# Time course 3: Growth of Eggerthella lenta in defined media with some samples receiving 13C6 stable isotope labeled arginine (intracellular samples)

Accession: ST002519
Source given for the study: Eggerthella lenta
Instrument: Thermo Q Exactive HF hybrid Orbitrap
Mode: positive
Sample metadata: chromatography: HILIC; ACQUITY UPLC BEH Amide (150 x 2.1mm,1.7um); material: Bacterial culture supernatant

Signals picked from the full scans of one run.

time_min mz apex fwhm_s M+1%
10.68 214.1366 6.5e4 13 -
10.68 78.0423 5.7e4 6 -
10.68 214.0499 5.4e4 5 -
10.68 132.1078 4.2e4 31 -
10.68 171.1128 2.7e4 7 -
10.68 199.1071 2.4e4 6 -
10.69 214.0636 2.0e5 9 -
10.69 158.0209 6.1e4 5 -
10.69 471.7965 3.5e4 11 -
10.69 178.1231 2.3e4 19 -
10.70 214.1227 7.9e4 8 -
10.70 228.2327 3.6e4 5 -
10.71 214.0605 1.5e5 3 -
10.71 113.9638 1.2e5 24 -
10.71 214.0466 7.1e4 16 -
10.71 271.9170 6.7e4 37 -
10.71 78.0422 5.2e4 5 -
10.71 196.1508 5.1e4 9 -
10.71 215.0774 4.6e4 4 -
10.71 156.1021 3.9e4 16 -
10.71 134.1065 2.2e4 6 -
10.71 153.1024 2.2e4 4 -
10.72 77.0373 8.5e4 17 -
10.72 195.1233 4.8e4 5 -
10.72 88.0231 2.9e4 5 -
10.72 141.9836 2.8e4 34 -
10.72 185.1281 2.4e4 6 -
10.75 185.0926 2.5e4 5 -
10.76 298.8778 6.5e4 26 -
10.76 196.1896 3.7e4 11 -
10.76 168.1381 3.1e4 11 -
10.76 88.0218 2.9e4 42 -
10.76 147.9837 2.9e4 6 -
10.76 288.9210 2.8e4 6 -
10.76 177.9580 2.8e4 3 -
10.76 157.1335 2.4e4 15 -
10.78 74.0601 2.4e5 6 -
10.78 158.0347 6.3e4 16 -
10.78 118.0884 5.6e4 3 -
10.78 213.8685 4.7e4 5 -
